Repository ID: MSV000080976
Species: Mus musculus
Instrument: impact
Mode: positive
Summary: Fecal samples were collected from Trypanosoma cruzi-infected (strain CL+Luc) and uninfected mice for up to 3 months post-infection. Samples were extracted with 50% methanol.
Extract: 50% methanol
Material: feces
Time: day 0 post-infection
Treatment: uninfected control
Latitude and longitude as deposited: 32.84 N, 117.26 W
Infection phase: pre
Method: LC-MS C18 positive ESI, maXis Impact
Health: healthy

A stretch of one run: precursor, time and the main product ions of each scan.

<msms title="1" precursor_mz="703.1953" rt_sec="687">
<MZ>87.049 117.095 175.135 380.248 389.252 409.270 438.289 447.293 467.308 496.330 505.333 525.352 563.377 621.415</MZ>
<y>60 62 55 59 65 84 73 98 100 70 71 73 59 64</y>
</msms>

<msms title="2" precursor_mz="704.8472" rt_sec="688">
<MZ>117.095 175.135 389.251 409.270 438.287 447.292 467.311 496.331 505.334 525.353 563.378 621.417 702.971 703.226</MZ>
<y>55 56 63 91 58 85 83 61 86 56 60 69 100 100</y>
</msms>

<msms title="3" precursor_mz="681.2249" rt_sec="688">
<MZ>389.253 447.287 467.817 496.332 525.348 554.369 583.392 621.420 641.433 663.451 677.713 678.203 678.418 679.451</MZ>
<y>47 47 41 46 46 59 57 42 41 43 82 48 44 100</y>
</msms>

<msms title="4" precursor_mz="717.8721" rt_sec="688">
<MZ>117.095 175.136 226.954 380.245 389.251 409.266 433.273 438.288 447.292 489.325 496.329 525.349 563.374 679.458</MZ>
<y>56 68 47 62 49 51 81 60 100 51 54 56 54 66</y>
</msms>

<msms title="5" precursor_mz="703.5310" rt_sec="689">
<MZ>117.095 380.249 389.250 409.268 438.290 447.293 467.310 496.330 505.335 525.352 554.371 563.377 621.417 679.458</MZ>
<y>78 73 70 90 100 93 91 86 88 73 66 67 78 96</y>
</msms>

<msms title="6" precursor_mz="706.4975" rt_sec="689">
<MZ>117.095 380.246 389.251 409.266 438.290 447.293 467.308 496.331 505.334 525.351 563.376 621.417 679.459 703.476</MZ>
<y>82 69 79 96 93 100 83 92 81 75 71 63 88 69</y>
</msms>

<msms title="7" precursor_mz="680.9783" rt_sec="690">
<MZ>380.250 467.299 496.333 525.352 554.375 583.395 677.401 677.458 677.717 677.971 678.213 678.410 678.459 679.430</MZ>
<y>45 41 68 53 49 38 84 100 79 46 38 41 35 37</y>
</msms>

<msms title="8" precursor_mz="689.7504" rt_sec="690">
<MZ>226.952 438.286 447.291 496.334 525.350 554.368 606.402 612.418 686.800 687.136 687.472 687.808 687.964 688.219</MZ>
<y>18 26 17 18 19 22 17 19 71 75 75 22 81 100</y>
</msms>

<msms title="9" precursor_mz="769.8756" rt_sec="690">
<MZ>99.084 117.094 157.122 226.954 233.177 380.250 405.246 446.284 447.295 467.307 475.305 504.330 563.372 579.371</MZ>
<y>38 42 39 100 40 47 37 50 40 39 43 50 39 38</y>
</msms>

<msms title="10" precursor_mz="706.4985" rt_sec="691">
<MZ>117.095 380.247 389.254 409.270 438.290 447.294 467.312 496.331 505.336 525.355 563.380 621.423 679.462 706.488</MZ>
<y>6 7 6 10 10 8 8 7 8 5 6 7 9 100</y>
</msms>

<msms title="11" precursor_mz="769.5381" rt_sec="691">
<MZ>87.049 99.086 117.095 175.135 226.955 388.247 405.249 409.266 417.269 438.293 475.309 562.376 621.421 769.530</MZ>
<y>6 7 8 6 23 7 6 6 7 8 6 6 8 100</y>
</msms>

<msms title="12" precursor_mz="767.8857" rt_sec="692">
<MZ>115.079 117.095 157.125 226.954 409.271 438.294 447.291 496.334 505.334 525.348 621.422 679.458 737.505 753.499</MZ>
<y>40 100 61 94 40 70 53 40 48 49 71 54 41 47</y>
</msms>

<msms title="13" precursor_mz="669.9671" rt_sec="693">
<MZ>87.049 117.095 158.967 226.953 380.249 475.306 496.331 554.875 666.456 666.712 666.952 667.106 667.197 667.451</MZ>
<y>50 59 70 96 41 32 42 45 70 100 74 31 66 48</y>
</msms>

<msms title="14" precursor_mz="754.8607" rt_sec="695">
<MZ>99.085 117.094 175.135 186.127 226.951 389.255 424.274 438.288 447.299 453.297 467.311 511.346 737.495 754.853</MZ>
<y>6 10 6 6 6 6 6 7 6 7 7 6 7 100</y>
</msms>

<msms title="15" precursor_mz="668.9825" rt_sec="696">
<MZ>87.050 158.967 226.955 389.251 438.291 554.875 665.956 666.212 666.459 666.712 666.962 667.112 667.203 667.446</MZ>
<y>17 38 82 19 19 16 97 100 89 53 53 18 74 73</y>
</msms>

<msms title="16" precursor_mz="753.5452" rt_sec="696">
<MZ>117.096 175.136 226.954 395.252 438.290 447.290 453.295 554.379 651.433 737.505 750.509 750.765 751.010 751.512</MZ>
<y>78 73 72 73 70 74 83 72 69 65 100 77 73 75</y>
</msms>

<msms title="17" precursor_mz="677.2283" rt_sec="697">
<MZ>117.094 133.091 380.247 409.272 410.259 438.790 460.312 496.335 505.336 525.350 547.363 583.902 675.452 677.220</MZ>
<y>18 16 27 32 17 15 16 24 17 17 20 26 31 100</y>
</msms>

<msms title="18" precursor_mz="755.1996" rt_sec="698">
<MZ>117.096 409.270 424.273 438.293 447.298 453.296 482.313 496.336 511.343 554.372 621.426 706.153 706.493 753.507</MZ>
<y>100 64 58 90 69 81 73 64 66 51 72 57 80 60</y>
</msms>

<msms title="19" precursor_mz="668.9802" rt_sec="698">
<MZ>158.968 226.955 409.271 475.311 525.358 591.386 665.960 666.209 666.462 666.718 666.953 667.110 667.202 667.452</MZ>
<y>16 40 14 12 12 12 70 84 99 41 83 13 100 52</y>
</msms>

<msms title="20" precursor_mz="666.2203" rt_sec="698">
<MZ>117.095 158.967 175.136 226.955 389.256 409.266 417.263 438.292 467.313 533.351 554.380 562.375 583.403 663.707</MZ>
<y>27 45 33 100 30 29 39 27 38 38 30 26 31 26</y>
</msms>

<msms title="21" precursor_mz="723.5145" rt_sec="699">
<MZ>87.049 117.095 175.138 226.958 409.271 467.314 496.334 525.360 706.152 706.491 720.825 721.166 721.497 721.829</MZ>
<y>89 47 38 26 25 28 36 26 50 39 100 98 85 27</y>
</msms>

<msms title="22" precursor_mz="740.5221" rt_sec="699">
<MZ>117.095 175.135 226.955 402.255 433.283 447.296 467.311 491.319 605.412 621.421 737.501 738.761 739.009 740.513</MZ>
<y>10 8 8 6 6 7 7 6 8 8 10 7 9 100</y>
</msms>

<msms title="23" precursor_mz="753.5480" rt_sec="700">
<MZ>117.094 175.134 226.953 233.178 389.256 402.259 409.272 424.273 467.311 525.857 750.511 750.765 751.014 751.257</MZ>
<y>63 50 64 51 49 60 67 57 63 52 76 100 93 63</y>
</msms>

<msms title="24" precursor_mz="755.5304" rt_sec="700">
<MZ>117.095 226.954 431.281 453.295 482.316 496.325 505.340 511.333 679.460 737.507 753.515 753.771 754.019 755.520</MZ>
<y>8 10 8 12 10 7 8 9 9 8 13 10 13 100</y>
</msms>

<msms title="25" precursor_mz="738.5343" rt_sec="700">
<MZ>117.093 409.771 438.292 460.304 467.314 621.421 723.496 735.451 735.750 735.999 736.255 736.461 736.493 736.741</MZ>
<y>44 46 50 48 46 43 41 100 70 53 58 60 53 56</y>
</msms>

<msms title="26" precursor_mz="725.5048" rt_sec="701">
<MZ>87.049 117.095 175.136 380.250 389.251 409.267 438.290 447.294 467.312 496.335 525.359 621.424 706.489 725.499</MZ>
<y>8 10 8 9 9 8 12 8 9 10 9 9 13 100</y>
</msms>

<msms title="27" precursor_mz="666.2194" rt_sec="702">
<MZ>158.968 226.953 380.250 389.248 447.285 467.310 475.309 496.333 496.831 525.355 525.857 533.344 554.373 663.435</MZ>
<y>60 100 58 70 56 71 52 56 75 53 57 62 59 85</y>
</msms>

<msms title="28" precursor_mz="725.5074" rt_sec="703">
<MZ>117.096 380.250 389.254 409.272 438.292 467.312 496.331 496.837 505.335 525.351 563.377 621.420 679.464 725.502</MZ>
<y>9 6 7 9 8 8 8 6 7 8 6 7 9 100</y>
</msms>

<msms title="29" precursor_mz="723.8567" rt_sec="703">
<MZ>117.095 380.247 389.255 409.268 438.290 447.288 467.310 496.328 505.336 525.355 563.375 621.423 679.464 721.496</MZ>
<y>70 47 40 91 58 56 100 57 52 52 40 51 52 41</y>
</msms>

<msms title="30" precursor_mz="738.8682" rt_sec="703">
<MZ>117.095 175.136 409.272 431.280 438.289 447.299 460.301 489.326 679.457 735.458 735.519 736.491 736.742 737.242</MZ>
<y>84 47 58 59 47 71 48 69 72 50 46 71 100 55</y>
</msms>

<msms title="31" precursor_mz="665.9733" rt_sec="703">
<MZ>87.047 158.967 226.955 409.272 438.292 438.793 446.282 467.309 475.313 496.335 505.334 554.371 583.401 583.903</MZ>
<y>32 49 100 34 32 33 39 81 38 55 32 58 31 49</y>
</msms>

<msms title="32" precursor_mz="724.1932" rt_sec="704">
<MZ>117.095 175.137 389.253 409.268 438.291 447.295 467.312 496.334 505.340 525.352 554.376 563.375 621.419 679.461</MZ>
<y>63 64 52 77 100 69 74 77 45 57 53 67 53 76</y>
</msms>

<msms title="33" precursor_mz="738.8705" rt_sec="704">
<MZ>117.095 175.137 409.268 438.294 447.296 505.336 518.351 547.366 621.417 723.499 735.993 736.492 736.740 736.993</MZ>
<y>80 94 85 70 79 78 99 84 70 77 66 100 75 77</y>
</msms>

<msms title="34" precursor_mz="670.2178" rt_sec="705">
<MZ>87.048 158.968 186.127 226.953 380.253 525.358 666.463 666.711 666.951 667.202 667.450 667.700 667.951 670.208</MZ>
<y>9 12 8 15 12 11 13 29 44 100 72 38 19 91</y>
</msms>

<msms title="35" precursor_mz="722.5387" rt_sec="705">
<MZ>117.096 175.135 186.127 389.255 409.270 438.289 447.296 467.312 496.331 496.834 505.336 525.353 621.422 679.460</MZ>
<y>78 58 55 93 96 98 84 100 99 83 69 79 72 74</y>
</msms>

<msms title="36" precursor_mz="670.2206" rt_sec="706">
<MZ>158.968 226.955 409.273 475.308 525.354 583.397 666.456 666.712 666.952 667.200 667.447 667.703 667.956 668.196</MZ>
<y>14 26 14 9 11 8 22 37 74 100 77 37 20 14</y>
</msms>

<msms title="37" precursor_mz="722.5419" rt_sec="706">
<MZ>117.095 380.247 389.255 409.272 438.290 447.293 467.313 496.334 505.335 525.354 554.379 563.378 621.419 679.466</MZ>
<y>55 58 52 82 100 77 100 64 74 76 50 53 54 57</y>
</msms>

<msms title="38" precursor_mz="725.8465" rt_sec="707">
<MZ>117.095 380.249 409.269 438.289 447.295 467.312 467.812 496.333 525.354 525.858 563.380 621.420 679.460 725.837</MZ>
<y>6 6 11 8 9 10 6 8 5 5 6 7 7 100</y>
</msms>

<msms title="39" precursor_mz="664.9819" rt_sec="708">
<MZ>117.096 158.967 226.953 409.274 438.291 460.304 467.313 496.339 525.353 525.850 554.877 621.417 641.440 661.788</MZ>
<y>45 31 100 39 37 28 28 54 45 25 26 31 25 29</y>
</msms>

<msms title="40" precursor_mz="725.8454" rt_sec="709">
<MZ>117.095 380.249 389.252 409.272 438.291 447.293 467.310 496.331 505.337 525.356 563.378 621.421 679.460 725.835</MZ>
<y>4 7 6 10 7 7 9 8 6 6 5 6 6 100</y>
</msms>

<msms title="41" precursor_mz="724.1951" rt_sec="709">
<MZ>117.095 175.136 389.251 409.270 438.290 447.293 467.313 467.812 496.335 505.337 525.353 563.378 621.422 679.466</MZ>
<y>58 45 61 76 100 66 75 45 65 62 64 41 61 64</y>
</msms>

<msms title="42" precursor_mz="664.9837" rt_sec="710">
<MZ>87.050 226.956 380.249 409.268 438.289 467.317 496.333 496.832 525.354 583.394 612.916 621.427 661.452 661.796</MZ>
<y>31 100 31 64 52 62 55 41 56 40 46 41 39 52</y>
</msms>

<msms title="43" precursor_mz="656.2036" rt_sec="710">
<MZ>158.968 216.925 226.956 380.242 409.272 431.290 438.788 454.295 467.312 482.317 547.876 554.376 563.376 656.196</MZ>
<y>8 12 12 11 8 8 10 8 7 7 7 7 9 100</y>
</msms>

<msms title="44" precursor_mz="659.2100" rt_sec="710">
<MZ>216.924 226.954 409.271 438.293 467.310 554.371 655.934 656.136 656.190 656.440 656.695 656.942 657.198 659.200</MZ>
<y>11 13 12 10 8 7 37 7 84 63 42 20 9 100</y>
</msms>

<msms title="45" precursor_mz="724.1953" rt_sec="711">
<MZ>117.095 380.250 389.251 409.269 438.289 447.293 467.312 496.333 505.336 525.354 563.378 583.392 621.424 679.462</MZ>
<y>57 49 60 98 100 88 86 72 66 65 69 60 71 69</y>
</msms>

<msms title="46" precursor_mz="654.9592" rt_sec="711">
<MZ>90.982 117.097 158.966 226.956 380.248 409.271 425.948 447.293 467.316 511.844 525.355 554.369 651.439 651.701</MZ>
<y>33 31 44 100 31 30 25 28 25 23 33 24 26 51</y>
</msms>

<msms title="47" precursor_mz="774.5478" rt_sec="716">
<MZ>117.094 157.105 175.136 226.955 424.772 460.305 482.322 511.335 525.353 725.504 725.841 726.171 772.270 773.013</MZ>
<y>29 27 37 100 24 26 26 49 30 45 36 27 41 24</y>
</msms>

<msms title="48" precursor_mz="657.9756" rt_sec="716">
<MZ>158.966 216.925 226.955 380.250 409.270 467.318 482.313 496.325 496.840 583.393 612.414 655.941 656.191 656.444</MZ>
<y>10 17 15 9 14 13 11 12 12 9 9 82 100 69</y>
</msms>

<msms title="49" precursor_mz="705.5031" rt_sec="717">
<MZ>117.095 158.968 226.954 362.930 475.309 525.355 692.722 702.480 702.729 702.988 703.231 703.474 703.723 703.971</MZ>
<y>20 24 92 21 17 19 17 69 77 73 53 81 73 100</y>
</msms>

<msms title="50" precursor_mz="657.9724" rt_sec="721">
<MZ>158.967 216.924 226.954 389.248 409.275 419.261 447.297 467.312 496.326 525.351 655.444 655.941 656.192 656.440</MZ>
<y>25 29 39 23 22 24 24 33 46 24 30 67 100 75</y>
</msms>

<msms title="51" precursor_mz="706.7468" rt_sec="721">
<MZ>226.956 380.250 467.309 496.340 505.337 525.364 547.367 692.718 702.979 703.240 703.482 703.725 703.981 704.471</MZ>
<y>36 23 24 28 28 27 22 31 33 36 66 100 68 36</y>
</msms>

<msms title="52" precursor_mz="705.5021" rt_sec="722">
<MZ>133.089 226.954 431.284 496.329 525.350 554.369 583.399 702.482 702.733 702.985 703.231 703.482 703.727 703.976</MZ>
<y>19 78 15 14 15 15 17 89 100 70 79 71 91 98</y>
</msms>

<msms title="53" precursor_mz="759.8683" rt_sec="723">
<MZ>87.050 117.095 216.925 226.955 389.250 402.262 431.278 467.815 489.319 496.333 518.345 756.499 757.001 759.859</MZ>
<y>6 7 5 9 6 6 6 6 7 6 6 11 6 100</y>
</msms>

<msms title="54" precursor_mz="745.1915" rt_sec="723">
<MZ>117.096 389.254 409.269 438.294 438.787 447.294 467.310 496.334 505.332 621.421 679.457 743.261 743.508 745.183</MZ>
<y>7 9 11 12 9 7 8 9 8 7 12 12 8 100</y>
</msms>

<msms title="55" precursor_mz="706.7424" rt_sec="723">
<MZ>216.925 226.954 438.287 447.291 583.394 679.463 702.985 703.236 703.477 703.723 703.976 704.227 704.482 704.983</MZ>
<y>30 53 29 31 31 29 36 50 100 80 66 45 85 28</y>
</msms>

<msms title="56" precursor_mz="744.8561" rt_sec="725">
<MZ>186.126 380.250 409.264 438.289 447.295 467.307 496.328 525.349 554.372 563.377 621.415 679.461 737.505 743.254</MZ>
<y>70 64 76 82 53 100 54 89 67 63 57 69 70 75</y>
</msms>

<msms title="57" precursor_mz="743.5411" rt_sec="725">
<MZ>117.095 175.135 389.248 409.271 438.287 447.291 467.304 467.813 496.329 525.355 554.375 621.416 679.457 737.501</MZ>
<y>70 58 93 78 86 67 81 57 88 75 57 74 68 100</y>
</msms>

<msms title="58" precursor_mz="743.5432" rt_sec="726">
<MZ>117.094 380.241 389.250 409.267 438.285 447.290 467.306 496.328 505.328 525.343 563.376 621.412 679.455 737.494</MZ>
<y>72 58 64 81 100 65 99 71 56 58 44 50 46 69</y>
</msms>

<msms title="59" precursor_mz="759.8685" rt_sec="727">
<MZ>87.048 226.954 233.176 402.260 409.269 431.282 438.285 467.309 489.320 525.353 679.459 756.506 756.991 759.858</MZ>
<y>12 10 7 10 8 9 7 8 11 7 9 8 8 100</y>
</msms>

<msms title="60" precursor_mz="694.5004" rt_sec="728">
<MZ>216.924 226.955 389.252 467.306 468.303 496.331 554.371 583.404 641.436 691.468 691.976 692.466 692.714 692.964</MZ>
<y>23 41 16 28 16 27 16 26 29 35 16 65 100 67</y>
</msms>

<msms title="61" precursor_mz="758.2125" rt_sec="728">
<MZ>87.048 117.094 175.136 216.924 226.955 402.260 447.293 460.300 491.316 505.335 547.371 723.489 754.763 756.490</MZ>
<y>54 89 57 75 75 50 51 63 60 65 51 57 63 100</y>
</msms>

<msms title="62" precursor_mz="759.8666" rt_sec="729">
<MZ>99.086 117.095 148.008 216.923 226.952 409.265 438.287 460.300 467.310 489.326 525.359 756.496 756.994 759.858</MZ>
<y>6 11 5 6 7 6 7 7 8 6 7 5 8 100</y>
</msms>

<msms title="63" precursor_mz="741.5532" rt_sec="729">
<MZ>117.094 313.199 380.250 389.254 409.270 438.289 447.293 467.312 496.331 505.333 525.350 679.458 737.505 738.505</MZ>
<y>56 43 63 53 58 90 69 100 63 58 61 51 50 50</y>
</msms>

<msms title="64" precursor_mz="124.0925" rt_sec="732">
<MZ>79.058 83.065 107.066 108.072 121.092 122.099 124.090</MZ>
<y>7 19 12 6 6 16 100</y>
</msms>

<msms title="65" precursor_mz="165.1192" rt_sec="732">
<MZ>66.040 107.064 123.083 124.091 148.093</MZ>
<y>11 56 6 100 13</y>
</msms>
